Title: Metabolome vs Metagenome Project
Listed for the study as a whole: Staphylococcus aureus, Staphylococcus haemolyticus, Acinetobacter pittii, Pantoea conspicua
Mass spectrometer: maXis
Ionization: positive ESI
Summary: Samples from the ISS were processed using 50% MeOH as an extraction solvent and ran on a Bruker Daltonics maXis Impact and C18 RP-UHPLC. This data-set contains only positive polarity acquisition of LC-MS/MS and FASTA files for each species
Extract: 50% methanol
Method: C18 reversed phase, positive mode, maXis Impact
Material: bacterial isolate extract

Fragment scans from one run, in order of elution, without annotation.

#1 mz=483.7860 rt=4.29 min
Mass      rel. int.
169.1395  1000
197.1352  930
263.1487  894
296.2081  680
360.2037  430
140.0761  344
409.2217  268
395.2805  226
310.1509  212
381.2285  203
264.1505  193
393.2624  171
292.1397  166
170.1425  163
198.1384  133
396.2838  126
367.2810  119
120.0858  114
184.1440  104
297.2102  100
268.2095  97
195.1200  94

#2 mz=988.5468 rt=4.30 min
Mass      rel. int.
988.5466  1000
360.2045  97
960.4808  47
361.2065  33
841.4712  30
944.5172  20
159.0963  18
409.2189  18
263.1473  18
962.4816  14
129.1086  14
189.0921  13
264.1502  13
459.2690  13
945.5170  13
961.4851  13
185.1714  11
362.2084  11
842.4765  11
171.1208  10
195.1171  10
120.0830  9

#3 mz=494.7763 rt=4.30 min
Mass      rel. int.
169.1397  1000
120.0854  751
382.1865  718
481.2577  666
129.1071  626
310.1502  504
381.2233  447
360.2028  415
482.2638  405
235.1147  383
285.1305  381
263.1488  371
292.1432  362
433.2614  333
226.0896  299
138.0578  298
185.0945  290
403.2126  287
121.0865  280
334.1878  277
458.2353  262
237.1253  236

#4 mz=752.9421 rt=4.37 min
Mass      rel. int.
360.1910  1000
263.1393  521
361.1954  200
211.1444  69
183.1503  67
264.1416  66
195.1137  50
638.3477  47
537.3078  45
169.1342  43
751.4294  40
308.1975  39
197.1305  38
126.0535  36
639.3532  36
409.2430  36
129.1006  35
391.2318  34
296.1960  33
120.0800  32
362.1982  29
620.3361  29

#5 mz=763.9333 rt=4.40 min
Mass      rel. int.
360.1912  1000
263.1396  486
707.3894  391
707.8928  327
361.1945  283
211.1438  269
183.1494  233
708.3939  202
126.0542  125
264.1408  113
195.1125  102
382.1746  93
308.1966  91
129.1026  80
763.9338  79
659.3653  57
212.1475  56
459.2591  55
184.1512  50
708.8987  47
197.1296  45
362.1972  45

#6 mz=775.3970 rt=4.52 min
Mass      rel. int.
129.1017  1000
110.0703  903
136.0750  858
120.0835  731
186.1242  583
263.1113  474
234.1298  444
104.0547  438
600.2911  438
197.1254  426
245.0943  426
150.0586  414
86.0941   411
148.0588  411
86.0625   399
207.1133  378
599.2990  375
155.0825  372
262.1138  360
772.4112  354
358.1746  341
362.1720  341

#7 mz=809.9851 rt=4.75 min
Mass      rel. int.
473.2744  1000
360.1907  495
474.2781  473
376.2231  334
129.1022  332
245.1288  273
120.0796  224
217.1315  199
409.2372  190
263.1354  184
126.0548  180
361.1954  173
183.1481  171
211.1458  154
367.2097  153
86.0965   149
751.4290  146
115.0845  140
342.1827  135
639.3545  133
421.2853  126
405.1744  124

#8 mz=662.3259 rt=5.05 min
Mass      rel. int.
343.1653  1000
331.1646  429
329.1499  208
164.0702  198
344.1676  197
508.2410  173
494.2277  149
496.2447  135
180.1022  90
332.1675  87
166.0876  86
509.2471  50
495.2302  47
662.3262  44
497.2440  39
330.1530  38
482.2263  28
317.1460  26
165.0700  25
510.2495  23
483.2336  22
318.1487  22

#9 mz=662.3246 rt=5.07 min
Mass      rel. int.
343.1652  1000
331.1646  535
344.1647  265
494.2304  213
508.2440  144
496.2431  141
164.0702  126
329.1489  121
330.1493  100
166.0849  87
332.1653  82
509.2538  75
167.0887  74
180.1016  73
495.2216  65
497.2440  64
120.0806  60
482.2272  47
495.2488  47
317.1452  41
77.0420   39
438.3178  38

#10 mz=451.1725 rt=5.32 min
Mass      rel. int.
451.1704  1000
128.0671  249
246.0887  141
241.1282  139
205.0750  130
151.0873  128
123.0553  125
261.0385  123
97.0414   121
171.1195  121
195.0545  121
394.9954  121
116.0761  117
297.0714  116
402.6614  114
441.7037  112
354.3607  109
361.2609  109
86.1002   107
119.0810  105
173.0205  105
305.2497  105

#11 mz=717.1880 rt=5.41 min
Mass      rel. int.
717.1873  1000
644.1595  476
657.1619  379
646.1612  377
129.1009  338
120.0822  293
647.1607  177
641.1617  170
186.1274  166
645.1591  164
627.1612  155
585.1553  145
412.7279  144
658.1712  139
526.8574  137
529.0406  134
132.1005  129
587.1419  129
660.1667  129
183.1117  128
197.1367  123
227.1423  123

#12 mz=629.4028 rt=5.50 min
Mass      rel. int.
629.4020  1000
129.1032  263
102.0540  160
354.9184  160
162.0857  134
171.0700  134
416.0583  134
320.8794  131
429.8354  129
143.1138  127
594.8304  127
580.3264  123
466.7575  121
191.0806  118
203.1295  118
326.9437  118
358.1503  118
101.0714  116
351.1604  116
506.8150  116
199.1160  114
88.0386   111

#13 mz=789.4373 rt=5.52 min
Mass      rel. int.
789.4370  1000
331.0630  318
313.0570  114
173.1303  84
136.0752  81
481.3612  79
349.0667  73
129.0991  70
239.0540  69
181.0247  64
181.0089  62
199.0743  61
456.8085  56
340.1841  55
84.0794   52
306.0350  52
435.2100  52
189.1681  52
416.7196  52
579.9338  52
163.1098  47
185.0943  47

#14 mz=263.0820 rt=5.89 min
Mass      rel. int.
167.0613  1000
185.0719  546
140.0489  228
168.0634  151
186.0736  74
195.0555  31
141.0528  27
213.0667  23

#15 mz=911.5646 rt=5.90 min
Mass      rel. int.
437.1930  1000
438.1989  336
439.2050  106
233.0902  37
422.2817  30
205.0827  29
227.1003  28
171.0806  27
199.2077  25
485.3359  25
438.4012  25
168.0648  25
293.1535  25
439.3257  25
282.1192  24
213.0801  24
341.0834  24
438.2639  24
573.2563  24
575.3190  23
429.2014  23
148.0599  22

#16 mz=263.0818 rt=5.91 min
Mass      rel. int.
167.0609  1000
185.0719  541
140.0489  255
186.0749  113
168.0625  107
213.0686  37
263.0825  36
195.0577  22
211.0276  21

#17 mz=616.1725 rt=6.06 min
Mass      rel. int.
616.1752  1000
557.1628  469
558.1682  233
299.1387  151
614.3177  127
555.1576  125
88.0479   108
112.0550  102
169.0789  101
614.1927  101
519.7358  100
342.1374  97
342.2257  97
614.3522  97
240.0827  96
357.1239  96
377.2077  96
595.2279  96
146.1291  94
300.1403  94
498.1581  94
571.1658  93

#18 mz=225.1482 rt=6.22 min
Mass      rel. int.
225.1456  1000
140.0466  239
173.0283  175
119.0853  170
159.0228  170
193.9483  166
115.9648  161
147.1257  159
174.9267  157
126.0749  155
208.0807  155
135.0552  144
153.0730  144
209.0262  144
95.0948   139
91.0541   137
142.9529  137
217.0916  137
137.1354  135
167.0842  135
102.9669  130
207.1377  130

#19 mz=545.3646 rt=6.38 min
Mass      rel. int.
545.3636  1000
387.3290  137
476.8055  130
406.8571  129
137.1402  125
110.0712  124
400.9442  121
201.0893  119
446.9923  117
464.1504  116
372.8964  114
95.0862   111
96.9201   111
357.1529  109
385.6915  109
110.0937  108
191.1788  108
352.8770  108
93.0684   106
179.1722  104
240.8876  104
535.8760  103

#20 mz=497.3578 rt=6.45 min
Mass      rel. int.
497.3600  1000
189.1666  125
120.0810  102
233.0689  93
240.1754  93
153.8241  92
212.9263  87
483.0285  87
265.1141  86
376.0044  86
478.3128  86
234.1202  85
271.0640  85
295.1616  85
95.0852   83
169.1385  83
312.1935  83
173.1513  81
197.0977  81
205.0694  81
305.0275  81
448.4097  81

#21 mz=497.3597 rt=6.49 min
Mass      rel. int.
495.2704  1000
337.6848  52
314.1495  47
296.1768  46
97.0630   46
379.0443  46
105.0695  45
157.0884  45
360.3774  45
395.3789  44
187.9736  44
260.9390  42
299.2638  42
314.1178  42
461.1444  41
359.1332  39
391.2354  39
152.0639  39
290.1523  39
378.8740  39
229.0973  38
362.1495  38

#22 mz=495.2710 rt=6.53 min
Mass      rel. int.
495.2723  1000
136.0596  104
493.2519  74
340.9584  53
145.1073  51
342.1855  50
357.1483  49
354.9861  48
396.1935  48
493.3139  48
234.2023  47
344.3992  47
352.8701  46
382.8232  46
419.8504  45
301.9592  42
329.8872  42
406.1715  40
152.0565  40
216.8954  40
385.8943  40
420.8326  40

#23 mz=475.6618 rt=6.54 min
Mass      rel. int.
136.0611  1000
205.0858  494
405.1616  361
257.0117  205
238.9983  198
336.9713  163
379.0396  146
318.9596  135
351.1221  133
136.0889  127
206.0884  125
387.1534  125
450.2163  111
358.1505  109
121.1027  102
136.1084  99
220.9836  98
216.9276  96
284.0188  96
175.1461  95
370.1468  94
276.9707  92

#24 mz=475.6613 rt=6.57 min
Mass      rel. int.
136.0624  1000
257.0098  309
397.0470  192
405.1617  154
423.1745  151
205.0871  126
387.1478  120
223.0532  119
137.0656  114
239.0021  109
262.1461  108
221.0043  105
261.1425  104
167.0200  95
136.9357  90
243.0614  90
324.9591  88
261.1691  87
231.1397  85
319.1655  83
398.0512  83
188.1099  82

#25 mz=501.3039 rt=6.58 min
Mass      rel. int.
501.3036  1000
261.1455  106
262.1509  24
156.0376  14
259.1396  13
498.7956  12
293.0561  10
279.1512  8
339.2542  8
268.1417  8
260.1434  7
237.0277  7
311.0664  6
158.9996  6
219.0178  6
185.0411  5

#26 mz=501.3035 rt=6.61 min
Mass      rel. int.
501.3036  1000
261.1468  154
156.0373  21
262.1529  20
263.2035  17
268.1426  17
279.1553  16
293.0500  13
259.1326  12
109.1015  10
189.0946  9
339.2550  9
219.0188  9
157.0363  9
158.9944  9
259.0674  8
265.2128  8
114.0399  7
295.0630  7
281.1785  7
251.1520  7
259.7141  7

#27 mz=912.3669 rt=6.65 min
Mass      rel. int.
485.3398  1000
348.0714  404
486.3442  383
136.0626  333
383.2690  221
159.0598  154
384.2770  92
912.3709  89
349.0803  82
487.3594  75
261.1260  67
225.2191  64
732.3204  57
155.0793  54
357.1469  54
703.8382  52
743.2275  51
125.1326  45
130.0542  45
323.1700  45
157.0287  44
405.2267  43

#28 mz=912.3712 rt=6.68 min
Mass      rel. int.
485.3386  1000
348.0698  533
383.2736  243
136.0623  201
486.3419  185
261.1270  156
912.3685  139
159.0543  97
582.3542  66
349.0729  61
262.1414  60
428.0348  54
137.0598  51
377.2390  50
150.0750  47
389.1620  45
622.4304  45
234.1354  44
329.1799  44
293.2075  44
894.4419  44
111.1143  42

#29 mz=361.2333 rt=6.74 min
Mass      rel. int.
361.2357  1000
359.1984  140
250.1132  120
288.9922  102
201.9613  96
99.9952   95
262.0836  95
312.8684  90
253.0424  89
333.2139  89
254.9179  87
325.1708  86
321.8777  85
216.9131  80
330.3931  80
155.0050  78
140.0680  77
195.0290  77
213.0105  76
139.8375  75
324.8555  75
136.9331  73

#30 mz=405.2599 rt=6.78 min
Mass      rel. int.
405.2601  1000
136.9307  152
284.2726  148
283.2615  117
336.3747  117
123.1238  110
228.9794  104
172.0962  100
293.1319  100
241.0574  98
173.0415  96
291.8887  94
183.1213  90
196.1640  90
243.9736  89
310.9584  89
383.0023  87
231.0461  86
105.0654  85
370.9029  85
147.1114  83
195.1602  81

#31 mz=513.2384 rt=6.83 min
Mass      rel. int.
513.2364  1000
281.0626  255
263.0466  244
233.1889  164
234.1964  158
455.2210  147
463.3361  147
422.0082  144
354.2376  131
394.8022  124
292.0145  121
68.9766   118
223.1022  118
339.6788  115
136.9230  113
154.1375  112
436.8835  112
265.0500  110
397.2272  110
283.0518  108
384.2523  108
366.2355  107

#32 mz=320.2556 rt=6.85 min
Mass      rel. int.
320.2545  1000
305.2455  163
93.0722   161
138.0543  134
123.1215  128
290.8911  128
290.9317  128
107.0862  126
168.0983  117
109.1034  116
137.1355  114
206.9268  111
233.1293  109
244.0791  109
288.1208  109
72.8789   102
198.9553  102
297.0431  102
119.0854  101
150.0701  101
251.1643  99
273.0905  99

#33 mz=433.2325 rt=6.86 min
Mass      rel. int.
433.2304  1000
347.3047  654
299.2593  517
431.2652  235
209.0207  205
205.0780  179
134.9810  169
153.1444  157
80.9519   155
348.2995  155
165.0656  149
343.2897  147
390.6812  143
153.0436  141
357.9475  141
168.9579  137
295.9341  135
359.2349  135
354.1028  131
196.0916  127
253.1847  127
385.2231  127

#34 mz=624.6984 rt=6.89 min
Mass      rel. int.
622.0281  1000
623.0333  177
540.0051  123
624.6971  60
558.0188  54
477.9905  41
455.9871  35
413.9769  33
415.9709  30
475.9952  30
269.9397  26
351.9579  25
133.0851  24
541.0109  22
478.9885  22

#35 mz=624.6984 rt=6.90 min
Mass      rel. int.
622.0288  1000
623.0308  231
624.6975  206
540.0057  121
558.0164  87
477.9884  67
351.9583  43
541.0077  41
393.9714  40
289.9413  36
413.9754  33
475.9933  33
622.6885  32
455.9876  28
247.2041  23
415.9735  23
451.2276  22
331.9514  21
407.1997  21
177.1107  20

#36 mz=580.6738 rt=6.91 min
Mass      rel. int.
580.6706  1000
102.0655  191
121.0642  166
133.0851  164
177.1121  137
495.2560  115
578.9915  110
363.1786  107
451.2311  106
199.1236  90
216.0966  85
251.0784  82
551.3105  82
463.7520  78
163.0272  77
419.2217  77
144.0778  74
271.1537  73
169.0999  69
331.2222  69
146.0948  68
578.6672  68

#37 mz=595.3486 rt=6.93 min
Mass      rel. int.
595.3461  1000
593.6725  79
407.2064  75
451.2286  73
177.1133  68
593.3371  63
133.0849  60
363.1757  60
247.2067  56
218.1200  46
251.0770  46
140.0734  43
124.0826  42
537.2808  42
89.0602   42
121.0659  41
144.0773  41
111.0427  39
569.3183  37
211.1194  36
291.2323  36
566.9202  36

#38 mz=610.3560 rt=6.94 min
Mass      rel. int.
610.3571  1000
608.0153  307
133.0851  147
566.3262  143
477.2605  116
247.2064  110
565.9928  107
165.0925  88
136.0807  82
595.3245  82
608.6883  80
89.0594   75
297.2451  75
478.2581  70
452.2286  69
566.6738  69
605.7169  67
335.1248  65
588.4681  62
567.4125  61
129.1052  59
569.3010  59

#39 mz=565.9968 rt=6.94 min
Mass      rel. int.
565.9959  1000
563.9884  140
564.3239  124
121.0639  92
133.0845  77
451.2326  71
233.0692  69
407.2047  69
247.2070  66
495.2566  66
243.1207  62
165.0891  62
163.0268  59
89.0606   57
155.0684  55
452.2322  53
522.3066  52
551.3235  47
507.2769  46
539.2778  45
521.9672  44
221.1400  42

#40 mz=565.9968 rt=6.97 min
Mass      rel. int.
565.9938  1000
564.3198  323
521.9660  265
522.3055  224
247.2049  198
89.0589   194
144.0759  182
301.1413  179
199.0957  168
159.0430  165
233.0729  159
335.1216  159
149.0970  153
265.1370  151
139.0512  148
527.2892  148
226.1890  139
407.2030  128
273.2221  127
419.2122  127
383.2088  125
534.5565  125

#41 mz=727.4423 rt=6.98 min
Mass      rel. int.
727.4404  1000
247.2076  22
147.0810  21
133.0878  20
291.2346  20
407.2095  19
725.4478  16
661.3979  15
451.2352  13
177.1151  13
166.0869  12
248.2148  11
148.0836  11
188.1063  11
210.1199  11
495.2646  11
191.1064  10
724.9364  10
168.1127  10
89.0591   10
684.3844  10
452.2400  10

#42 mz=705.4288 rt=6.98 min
Mass      rel. int.
705.4277  1000
247.2088  35
133.0893  32
291.2332  24
144.0786  20
639.3829  19
149.0982  17
121.0667  16
702.4168  16
177.1151  14
662.3785  14
703.4225  13
702.9145  12
89.0585   12
640.3879  12
451.2339  11
188.1027  11
407.2094  10
80.0519   10
227.1281  10
477.2640  9
363.1807  9

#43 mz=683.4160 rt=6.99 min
Mass      rel. int.
683.4138  1000
133.0865  32
247.2072  20
291.2331  17
89.0615   16
121.0647  15
640.8611  14
165.0926  13
177.1134  12
451.2259  11
188.1061  11
495.2516  11
287.1464  10
452.2338  9
680.9153  9
134.0903  9
681.4055  9
221.1412  9
135.0803  9
144.0784  9
199.0941  9
248.2087  9

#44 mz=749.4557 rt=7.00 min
Mass      rel. int.
749.4531  1000
683.4153  48
746.9399  41
747.4661  40
121.0680  39
746.4503  38
247.2068  35
683.9155  35
302.1417  35
472.3622  34
291.2332  30
301.1423  29
133.0887  27
477.2677  26
177.1141  26
166.0934  25
193.1233  22
496.2514  21
691.3908  20
99.1174   19
181.1056  19
89.0598   19

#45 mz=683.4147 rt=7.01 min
Mass      rel. int.
683.4136  1000
133.0855  35
617.3692  26
451.2307  24
407.2927  22
121.0642  20
166.0904  20
291.2369  18
210.1189  17
247.2093  15
680.9382  14
681.4111  14
243.1257  14
407.2053  14
248.2116  14
507.2834  13
301.1491  12
617.8888  12
155.0688  12
403.2051  12
581.8391  11
372.8460  10

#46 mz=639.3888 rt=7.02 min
Mass      rel. int.
639.3885  1000
89.0601   33
247.2040  28
301.1479  28
124.0801  20
507.2866  19
573.8472  18
261.0450  18
365.1370  18
636.8716  18
359.2196  17
407.2055  17
177.1135  15
419.2334  15
359.1795  15
291.2322  14
144.0781  14
248.2059  14
207.1032  13
375.2149  13
131.0696  13
361.1953  12

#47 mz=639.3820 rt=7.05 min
Mass      rel. int.
639.3814  1000
573.3412  66
133.0841  56
573.8478  51
636.3622  48
636.8892  38
177.1122  34
361.1880  33
463.2601  31
593.9297  31
381.1140  30
149.0947  28
281.1751  25
301.1691  24
89.0564   23
528.7899  23
576.2733  23
121.0648  22
637.3781  22
363.1882  21
482.9720  21
232.1080  20

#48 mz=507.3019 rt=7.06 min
Mass      rel. int.
507.3031  1000
504.7962  77
504.2976  48
146.0981  47
133.0866  47
199.0872  41
270.2781  39
185.0769  39
257.1382  38
247.2068  38
271.8634  37
271.1530  36
451.2312  35
256.0874  31
243.1222  30
339.7265  30
331.1731  30
383.2010  30
158.0543  28
85.0979   27
249.1271  27
407.2078  27

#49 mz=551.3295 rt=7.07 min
Mass      rel. int.
551.3312  1000
301.1399  148
177.1084  71
121.0632  63
89.0592   42
548.3198  35
451.2282  32
147.0826  29
247.2058  29
176.1133  29
251.0789  28
213.1131  28
353.6543  27
384.2095  27
330.8812  27
133.0873  27
240.1140  27
427.7367  27
87.0474   25
481.2933  25
204.1113  25
348.0318  25

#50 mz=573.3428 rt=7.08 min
Mass      rel. int.
573.3427  1000
301.1377  164
297.2368  100
293.2490  62
451.2292  59
89.0620   54
363.1909  51
571.2997  51
375.2419  47
547.2706  47
392.8599  46
142.9460  44
566.6788  44
375.1996  43
265.1417  42
529.3314  42
298.0686  41
145.1003  41
102.0633  40
275.1510  40
513.2881  40
207.1129  39

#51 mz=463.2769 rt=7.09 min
Mass      rel. int.
463.2763  1000
111.0410  94
156.0711  87
287.1439  77
460.2770  77
243.1174  75
261.1277  61
84.0850   60
375.0724  60
112.0552  59
224.0950  59
133.0827  59
144.0485  57
199.0979  56
121.0639  56
188.0634  55
196.0833  54
432.8830  54
185.0780  53
199.0227  53
451.2179  53
148.0944  50

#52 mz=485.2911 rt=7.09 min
Mass      rel. int.
485.2898  1000
482.2930  108
407.2000  103
136.0634  87
243.1193  76
89.0613   71
365.2470  70
427.1037  69
111.0746  66
105.0716  65
463.2541  64
147.0849  60
332.2240  60
222.0167  59
341.3038  59
398.7382  57
150.0653  53
314.8618  53
273.1406  52
129.0658  52
174.0734  52
192.1090  51

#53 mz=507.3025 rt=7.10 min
Mass      rel. int.
507.3080  1000
449.3607  126
269.9525  120
375.1983  114
161.0625  110
457.1150  109
146.0573  106
385.7072  104
287.1490  103
172.1040  102
429.7000  100
252.1420  99
477.8871  99
171.0674  98
215.1425  98
121.1006  92
225.0841  92
127.0367  91
163.0516  91
238.1158  91
177.1054  88
451.2305  88

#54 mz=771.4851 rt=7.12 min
Mass      rel. int.
771.4849  1000
270.9200  15
347.2384  14
199.0927  13
502.2787  11
275.2102  11
435.2353  11
274.0999  11
184.1395  10
646.3832  10
175.1372  10
506.3009  10
523.3320  10
429.8482  10
215.0637  10
249.0516  10
769.6396  10
185.1282  10
438.2763  10
451.3486  10
452.3163  10
466.0195  9

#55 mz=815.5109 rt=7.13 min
Mass      rel. int.
815.5120  1000
764.0576  21
125.0970  20
141.0956  20
782.4708  20
147.0825  20
353.1794  19
149.0224  19
249.2211  18
640.0961  18
236.1015  17
564.4942  17
577.7151  17
649.7384  17
416.3142  17
513.2624  17
514.2177  17
407.2019  16
507.2139  16
574.5659  16
808.8755  16
712.3654  16

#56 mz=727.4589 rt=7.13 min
Mass      rel. int.
727.4599  1000
345.2367  19
473.2329  13
313.1426  10
603.3410  10
211.1345  9
344.0378  9
358.2372  9
451.2304  9
441.2403  9
215.0900  8
120.0789  8
228.1364  8
272.0501  8
396.6924  8
273.8301  8
554.1418  8
565.2785  8
167.0972  8
472.7641  8
475.2545  8
129.1086  8

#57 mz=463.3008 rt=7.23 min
Mass      rel. int.
463.3011  1000
243.1215  48
261.1201  47
337.1641  47
357.2339  47
393.1922  44
242.1845  42
225.1595  40
283.2188  40
405.8472  40
161.1381  39
98.0309   38
181.1387  38
358.2259  38
85.1052   37
397.1637  37
233.0706  37
216.1818  36
311.2425  35
433.1890  35
111.0389  35
366.9319  35

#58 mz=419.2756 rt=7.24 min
Mass      rel. int.
419.2757  1000
339.2227  327
354.3003  245
149.0262  112
278.2824  93
314.2060  89
308.2904  82
309.2990  81
355.3063  78
393.1950  75
293.1358  74
343.2217  70
96.1310   63
167.9978  63
78.9893   62
182.0827  58
273.7742  58
124.0453  57
171.0595  56
271.1562  55
306.9890  55
359.1973  55

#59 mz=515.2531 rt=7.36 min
Mass      rel. int.
515.2523  1000
331.2227  139
332.2274  46
318.2218  22
291.1919  21
341.3068  21
373.2194  14
333.2320  12
97.0630   11
274.8773  11
513.3610  11
133.0896  11
306.1189  11
231.1519  10
424.7938  10
51.9845   10
91.1149   10
213.0569  10
263.1370  10
308.2721  10
431.3705  10
169.0611  10

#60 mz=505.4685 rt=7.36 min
Mass      rel. int.
264.2287  1000
265.2337  177
461.2608  78
265.1771  70
166.0812  65
323.2187  60
136.0691  57
289.0260  57
121.0656  56
276.0056  56
387.4269  56
251.0730  54
267.1053  53
242.9345  52
366.3002  51
399.3259  50
207.0528  49
371.1748  49
463.2729  49
479.6705  49
243.2467  47
269.0844  47

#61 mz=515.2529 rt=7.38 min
Mass      rel. int.
515.2521  1000
331.2253  102
332.2263  50
173.0189  40
291.1909  34
341.3004  29
355.2113  23
296.0916  20
425.0562  20
370.0269  20
448.7679  20
497.2403  20
89.0564   18
292.1946  18
95.0843   17
224.2706  17
313.2202  17
233.0722  17
341.3700  17
377.2277  17
155.0125  16
326.8795  16

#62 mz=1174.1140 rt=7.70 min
Mass      rel. int.
470.2045  1000
375.1324  918
357.1232  913
488.2160  842
635.2831  556
862.4127  491
274.0868  490
431.2603  426
471.2058  348
749.3244  305
544.3442  293
489.2166  285
375.2037  246
714.4458  223
545.3444  216
863.4084  213
815.4980  212
329.1274  207
432.2610  198
750.3259  198
242.1866  191
356.2268  180

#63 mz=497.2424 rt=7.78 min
Mass      rel. int.
497.2424  1000
191.1514  61
293.1604  58
313.2061  58
301.1435  57
312.0497  56
115.0590  55
272.9099  55
172.0753  52
158.9670  51
193.0276  51
460.2826  51
82.8807   50
300.8929  50
452.1135  49
479.2323  49
159.0304  48
232.8961  47
324.8948  47
267.1736  46
321.8919  46
281.0851  45
